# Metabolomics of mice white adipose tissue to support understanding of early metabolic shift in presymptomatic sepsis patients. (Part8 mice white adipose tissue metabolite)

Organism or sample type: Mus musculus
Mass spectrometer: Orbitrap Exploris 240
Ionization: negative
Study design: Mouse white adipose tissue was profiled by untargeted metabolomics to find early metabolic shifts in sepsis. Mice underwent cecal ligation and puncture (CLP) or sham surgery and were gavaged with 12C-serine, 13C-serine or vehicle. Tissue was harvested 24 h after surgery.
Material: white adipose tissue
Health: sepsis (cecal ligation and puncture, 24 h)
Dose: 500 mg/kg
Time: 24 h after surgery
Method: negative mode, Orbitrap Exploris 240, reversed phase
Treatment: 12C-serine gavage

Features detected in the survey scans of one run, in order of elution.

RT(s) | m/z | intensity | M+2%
599 | 216.871 | 4.4e4 | -
599 | 518.831 | 4.3e4 | -
599 | 398.887 | 3.5e4 | -
599 | 203.074 | 3.1e4 | -
599 | 466.797 | 2.7e4 | -
599 | 477.779 | 2.6e4 | -
600 | 346.864 | 4.5e4 | -
600 | 594.838 | 4.1e4 | -
600 | 158.893 | 3.3e4 | -
600 | 344.864 | 3.2e4 | -
601 | 102.934 | 8.2e4 | -
601 | 266.896 | 5.3e4 | -
601 | 201.867 | 4.3e4 | -
601 | 171.947 | 4.0e4 | -
601 | 619.017 | 3.7e4 | -
601 | 186.934 | 3.5e4 | -
601 | 515.823 | 3.4e4 | -
601 | 218.868 | 2.9e4 | -
601 | 478.777 | 5.5e4 | -
601 | 355.849 | 3.7e4 | -
601 | 330.827 | 3.6e4 | -
601 | 208.977 | 3.4e4 | -
601 | 117.000 | 3.2e4 | -
601 | 202.929 | 3.1e4 | -
601 | 186.888 | 2.8e4 | -
602 | 104.929 | 4.3e4 | -
602 | 327.906 | 4.3e4 | -
602 | 621.105 | 3.8e4 | -
602 | 204.897 | 3.7e4 | -
602 | 309.174 | 2.9e4 | -
602 | 166.994 | 2.6e4 | -
603 | 485.130 | 6.7e4 | -
603 | 233.890 | 4.3e4 | -
603 | 424.178 | 3.5e4 | -
603 | 324.846 | 3.1e4 | -
603 | 141.868 | 2.9e4 | -
603 | 579.810 | 2.8e4 | -
603 | 380.069 | 6.8e4 | -
603 | 341.076 | 6.5e4 | -
603 | 553.118 | 4.3e4 | -
603 | 538.826 | 3.9e4 | -
603 | 689.093 | 3.7e4 | -
603 | 251.938 | 3.7e4 | -
604 | 219.950 | 8.6e4 | -
604 | 475.175 | 6.4e4 | -
604 | 390.098 | 5.6e4 | -
604 | 598.854 | 4.8e4 | -
604 | 156.895 | 4.0e4 | -
604 | 342.854 | 3.7e4 | -
605 | 672.780 | 5.4e4 | -
605 | 209.919 | 4.4e4 | -
605 | 557.813 | 3.4e4 | -
605 | 306.924 | 3.3e4 | -
605 | 748.725 | 3.1e4 | -
605 | 333.865 | 2.9e4 | -
605 | 305.870 | 3.7e4 | -
605 | 357.922 | 3.6e4 | -
606 | 347.841 | 3.2e4 | -
606 | 187.097 | 2.8e4 | -
607 | 241.914 | 5.7e4 | -
607 | 147.947 | 5.0e4 | -
607 | 669.750 | 4.3e4 | -
607 | 515.823 | 3.8e4 | -
607 | 114.949 | 3.5e4 | -
607 | 193.997 | 3.0e4 | -
607 | 496.790 | 4.4e4 | -
607 | 126.874 | 4.2e4 | -
607 | 321.872 | 3.6e4 | -
607 | 248.922 | 3.5e4 | -
607 | 174.952 | 3.0e4 | -
608 | 184.890 | 4.0e4 | -
608 | 539.825 | 3.5e4 | -
608 | 407.879 | 3.3e4 | -
608 | 451.808 | 3.0e4 | -
608 | 274.960 | 2.8e4 | -
608 | 221.842 | 2.6e4 | -
609 | 219.951 | 9.7e4 | -
609 | 191.929 | 4.1e4 | -
609 | 556.720 | 3.7e4 | -
609 | 130.984 | 3.6e4 | -
609 | 468.816 | 3.6e4 | -
609 | 418.846 | 3.4e4 | -
609 | 790.696 | 2.7e4 | -
609 | 102.934 | 7.9e4 | -
609 | 127.942 | 4.8e4 | -
609 | 309.857 | 4.1e4 | -
609 | 204.897 | 3.6e4 | -
609 | 641.777 | 3.5e4 | -
609 | 262.858 | 3.0e4 | -
609 | 538.802 | 3.0e4 | -
610 | 462.878 | 7.0e4 | -
610 | 349.867 | 5.4e4 | -
610 | 270.971 | 4.7e4 | -
610 | 690.750 | 4.1e4 | -
610 | 176.949 | 3.8e4 | -
610 | 164.895 | 3.8e4 | -
610 | 276.896 | 3.4e4 | -
610 | 132.923 | 3.3e4 | -
610 | 343.893 | 2.8e4 | -
610 | 162.934 | 2.8e4 | -
610 | 236.920 | 2.6e4 | -
610 | 405.848 | 2.6e4 | -
611 | 616.768 | 4.0e4 | -
611 | 324.908 | 3.8e4 | -
611 | 141.936 | 3.8e4 | -
611 | 414.851 | 3.7e4 | -
611 | 320.834 | 3.5e4 | -
611 | 384.874 | 3.7e4 | -
611 | 328.890 | 3.6e4 | -
611 | 748.725 | 2.9e4 | -
611 | 495.792 | 2.7e4 | -
612 | 285.853 | 3.9e4 | -
613 | 126.905 | 3.5e4 | -
613 | 464.164 | 3.4e4 | -
613 | 466.796 | 3.2e4 | -
613 | 186.114 | 3.1e4 | -
613 | 474.192 | 4.8e4 | -
613 | 214.880 | 3.6e4 | -
613 | 83.931 | 3.5e4 | -
613 | 146.884 | 3.3e4 | -
613 | 215.862 | 2.8e4 | -
613 | 228.897 | 2.7e4 | -
614 | 203.074 | 3.3e4 | -
614 | 333.865 | 3.2e4 | -
614 | 557.814 | 3.0e4 | -
615 | 102.933 | 7.6e4 | -
615 | 175.962 | 5.6e4 | -
616 | 89.941 | 3.7e4 | -
616 | 262.858 | 3.6e4 | -
616 | 159.008 | 3.3e4 | -
616 | 174.926 | 3.2e4 | -
616 | 236.920 | 2.9e4 | -
616 | 350.858 | 2.7e4 | -
616 | 238.858 | 4.8e4 | -
616 | 308.864 | 3.9e4 | -
616 | 147.939 | 3.8e4 | -
616 | 860.678 | 3.6e4 | -
616 | 450.842 | 3.4e4 | -
617 | 576.862 | 4.3e4 | -
617 | 507.876 | 4.2e4 | -
617 | 100.953 | 3.0e4 | -
617 | 602.765 | 3.0e4 | -
617 | 271.874 | 2.9e4 | -
617 | 606.788 | 2.9e4 | -
617 | 347.841 | 2.8e4 | -
618 | 463.890 | 3.6e4 | -
618 | 180.919 | 3.4e4 | -
618 | 324.846 | 3.0e4 | -
618 | 519.778 | 3.0e4 | -
618 | 557.871 | 2.9e4 | -
618 | 481.792 | 2.9e4 | -
618 | 451.808 | 4.1e4 | -
618 | 793.691 | 3.9e4 | -
618 | 182.902 | 3.5e4 | -
618 | 204.974 | 2.7e4 | -
619 | 218.952 | 4.6e4 | -
619 | 260.902 | 4.0e4 | -
619 | 221.843 | 3.3e4 | -
619 | 756.739 | 3.2e4 | -
619 | 612.748 | 3.0e4 | -
620 | 223.901 | 1.1e5 | -
620 | 189.889 | 3.1e4 | -
620 | 146.943 | 2.8e4 | -
620 | 112.988 | 4.4e4 | -
620 | 641.776 | 3.1e4 | -
620 | 256.921 | 2.9e4 | -
620 | 165.894 | 2.9e4 | -
620 | 187.873 | 2.9e4 | -
621 | 219.951 | 8.8e4 | -
621 | 147.947 | 5.4e4 | -
621 | 174.926 | 4.6e4 | -
621 | 259.872 | 3.9e4 | -
621 | 186.934 | 3.5e4 | -
621 | 201.867 | 3.4e4 | -
621 | 171.947 | 3.0e4 | -
621 | 365.884 | 2.9e4 | -
622 | 556.720 | 4.0e4 | -
622 | 319.889 | 2.7e4 | -
622 | 102.934 | 8.5e4 | -
622 | 343.893 | 3.0e4 | -
622 | 246.908 | 2.6e4 | -
623 | 530.792 | 4.5e4 | -
623 | 216.871 | 3.8e4 | -
623 | 318.872 | 3.3e4 | -
623 | 100.953 | 3.2e4 | -
623 | 678.796 | 3.0e4 | -
623 | 214.880 | 2.6e4 | -
624 | 355.850 | 3.1e4 | -
624 | 251.938 | 4.1e4 | -
624 | 384.874 | 4.0e4 | -
624 | 231.871 | 3.9e4 | -
624 | 522.776 | 3.3e4 | -
624 | 306.908 | 3.1e4 | -
624 | 148.939 | 2.7e4 | -
625 | 124.891 | 3.4e4 | -
625 | 166.994 | 2.7e4 | -
625 | 305.910 | 2.6e4 | -
626 | 165.844 | 4.6e4 | -
626 | 496.790 | 4.3e4 | -
626 | 141.936 | 3.4e4 | -
626 | 256.867 | 3.3e4 | -
626 | 86.947 | 3.2e4 | -
626 | 292.883 | 3.1e4 | -
626 | 136.906 | 2.6e4 | -
626 | 462.878 | 8.8e4 | -
626 | 130.984 | 3.2e4 | -
627 | 398.887 | 4.3e4 | -
627 | 204.897 | 3.4e4 | -
627 | 347.841 | 3.1e4 | -
627 | 123.911 | 3.0e4 | -
627 | 260.902 | 2.9e4 | -
628 | 324.908 | 4.6e4 | -
628 | 209.919 | 3.6e4 | -
628 | 328.891 | 3.3e4 | -
628 | 178.904 | 3.2e4 | -
628 | 189.940 | 2.7e4 | -
628 | 557.813 | 2.7e4 | -
628 | 756.739 | 4.2e4 | -
628 | 477.778 | 3.2e4 | -
628 | 259.919 | 3.0e4 | -
628 | 532.788 | 3.0e4 | -
629 | 223.901 | 1.3e5 | -
629 | 617.768 | 3.5e4 | -
629 | 611.718 | 2.7e4 | -
630 | 241.914 | 3.6e4 | -
630 | 191.946 | 3.0e4 | -
630 | 187.097 | 2.8e4 | -
630 | 264.889 | 3.6e4 | -
631 | 598.854 | 4.8e4 | -
631 | 365.884 | 3.9e4 | -
631 | 266.896 | 3.8e4 | -
632 | 344.864 | 3.4e4 | -
632 | 141.868 | 3.2e4 | -
632 | 181.907 | 3.2e4 | -
632 | 394.818 | 3.1e4 | -
632 | 159.008 | 3.0e4 | -
632 | 608.735 | 2.9e4 | -
632 | 237.959 | 2.6e4 | -
632 | 223.901 | 9.4e4 | -
632 | 102.934 | 8.7e4 | -
632 | 463.890 | 4.0e4 | -
632 | 147.942 | 3.6e4 | -
632 | 186.853 | 3.1e4 | -
632 | 816.711 | 2.6e4 | -
633 | 263.866 | 4.7e4 | -
633 | 414.851 | 3.4e4 | -
633 | 330.899 | 3.1e4 | -
633 | 557.871 | 3.1e4 | -
633 | 94.917 | 3.0e4 | -
633 | 679.705 | 2.8e4 | -
634 | 306.907 | 3.8e4 | -
634 | 357.922 | 3.8e4 | -
634 | 744.784 | 3.6e4 | -
634 | 417.849 | 3.5e4 | -
634 | 228.897 | 3.4e4 | -
634 | 221.842 | 3.0e4 | -
634 | 227.887 | 2.6e4 | -
634 | 206.855 | 5.2e4 | -
634 | 390.873 | 3.9e4 | -
634 | 290.890 | 3.8e4 | -
635 | 511.828 | 7.0e4 | -
635 | 778.711 | 4.0e4 | -
635 | 261.881 | 2.6e4 | -
636 | 407.879 | 4.1e4 | -
636 | 165.894 | 4.0e4 | -
636 | 114.949 | 3.9e4 | -
636 | 174.926 | 3.9e4 | -
636 | 201.867 | 3.7e4 | -
636 | 131.944 | 3.6e4 | -
636 | 174.952 | 3.5e4 | -
636 | 452.923 | 3.3e4 | -
636 | 189.889 | 3.3e4 | -
636 | 187.873 | 3.0e4 | -
636 | 450.842 | 3.0e4 | -
636 | 190.934 | 7.8e4 | -
636 | 398.887 | 3.5e4 | -
636 | 157.863 | 3.4e4 | -
636 | 179.903 | 3.0e4 | -
636 | 285.853 | 2.9e4 | -
637 | 654.806 | 5.2e4 | -
637 | 321.872 | 4.3e4 | -
637 | 519.778 | 3.2e4 | -
637 | 248.922 | 3.2e4 | -
637 | 193.997 | 3.0e4 | -
637 | 128.871 | 2.8e4 | -
637 | 314.848 | 2.6e4 | -
638 | 738.767 | 6.0e4 | -
638 | 372.900 | 3.7e4 | -
638 | 146.884 | 3.2e4 | -
638 | 483.792 | 3.2e4 | -
638 | 539.825 | 3.0e4 | -
638 | 437.814 | 3.6e4 | -
638 | 203.074 | 2.8e4 | -
639 | 293.179 | 3.4e4 | -
640 | 426.103 | 5.8e4 | -
640 | 428.100 | 3.5e4 | -
640 | 678.796 | 3.0e4 | -
641 | 488.778 | 2.7e4 | -
642 | 178.904 | 3.6e4 | -
642 | 162.934 | 3.4e4 | -
642 | 204.974 | 2.9e4 | -
642 | 246.908 | 2.9e4 | -
642 | 433.872 | 2.6e4 | -
642 | 219.950 | 9.2e4 | -
642 | 212.921 | 4.9e4 | -
642 | 308.864 | 3.9e4 | -
642 | 166.994 | 3.7e4 | -
642 | 123.911 | 3.4e4 | -
642 | 603.795 | 3.3e4 | -
642 | 333.864 | 3.3e4 | -
642 | 320.834 | 2.9e4 | -
642 | 306.908 | 2.9e4 | -
643 | 535.807 | 3.3e4 | -
643 | 221.842 | 2.6e4 | -
644 | 793.691 | 3.9e4 | -
644 | 119.033 | 3.6e4 | -
644 | 414.850 | 3.4e4 | -
644 | 464.164 | 3.3e4 | -
644 | 216.870 | 3.3e4 | -
644 | 790.695 | 3.2e4 | -
644 | 588.820 | 3.0e4 | -
644 | 102.934 | 7.9e4 | -
644 | 182.902 | 4.1e4 | -
644 | 357.922 | 3.2e4 | -
644 | 472.812 | 3.0e4 | -
644 | 187.098 | 2.7e4 | -
645 | 219.951 | 1.1e5 | -
645 | 223.901 | 1.1e5 | -
645 | 624.707 | 4.7e4 | -
645 | 191.946 | 3.5e4 | -
645 | 141.936 | 3.4e4 | -
645 | 365.884 | 3.4e4 | -
645 | 305.870 | 3.2e4 | -
645 | 522.776 | 2.7e4 | -
645 | 816.711 | 2.6e4 | -
646 | 121.905 | 6.0e4 | -
646 | 241.914 | 5.4e4 | -
646 | 222.841 | 3.3e4 | -
646 | 128.871 | 3.0e4 | -
646 | 284.878 | 2.9e4 | -
646 | 412.192 | 7.5e4 | -
646 | 127.942 | 4.2e4 | -
646 | 302.874 | 4.1e4 | -
646 | 147.947 | 4.1e4 | -
646 | 132.923 | 4.0e4 | -
646 | 83.931 | 4.0e4 | -
646 | 426.829 | 3.7e4 | -
646 | 756.740 | 3.5e4 | -
646 | 186.934 | 3.4e4 | -
646 | 130.984 | 3.4e4 | -
646 | 189.940 | 2.9e4 | -
646 | 744.784 | 2.7e4 | -
646 | 167.924 | 2.7e4 | -
647 | 309.857 | 4.3e4 | -
647 | 248.922 | 4.1e4 | -
647 | 466.796 | 3.5e4 | -
647 | 538.802 | 3.3e4 | -
647 | 141.868 | 3.3e4 | -
647 | 598.780 | 3.0e4 | -
647 | 611.717 | 3.0e4 | -
648 | 118.993 | 3.9e4 | -
648 | 766.695 | 3.5e4 | -
648 | 306.859 | 3.1e4 | -
648 | 256.868 | 3.6e4 | -
648 | 214.880 | 3.3e4 | -
648 | 228.897 | 3.1e4 | -
648 | 472.812 | 3.0e4 | -
648 | 299.824 | 2.8e4 | -
648 | 494.814 | 2.7e4 | -
649 | 321.211 | 9.6e4 | -
649 | 250.884 | 4.7e4 | -
649 | 672.780 | 4.6e4 | -
649 | 748.724 | 4.0e4 | -
649 | 89.941 | 3.4e4 | -
649 | 314.848 | 3.2e4 | -
649 | 348.839 | 4.2e4 | -
649 | 325.907 | 4.1e4 | -
649 | 285.853 | 3.2e4 | -
649 | 666.768 | 3.2e4 | -
649 | 608.736 | 3.0e4 | -
650 | 224.909 | 4.9e4 | -
650 | 507.875 | 4.1e4 | -
650 | 535.807 | 3.1e4 | -
651 | 557.337 | 6.8e4 | -
651 | 451.808 | 2.9e4 | -
651 | 339.870 | 2.8e4 | -
651 | 187.098 | 2.7e4 | -
651 | 117.000 | 3.8e4 | -
651 | 538.826 | 3.7e4 | -
651 | 557.871 | 3.2e4 | -
651 | 114.949 | 3.1e4 | -
651 | 404.954 | 3.0e4 | -
651 | 158.893 | 2.9e4 | -
651 | 199.894 | 2.6e4 | -
652 | 101.981 | 4.2e4 | -
652 | 414.851 | 3.4e4 | -
652 | 189.889 | 3.3e4 | -
652 | 403.849 | 3.2e4 | -
653 | 100.953 | 4.5e4 | -
653 | 468.817 | 4.0e4 | -
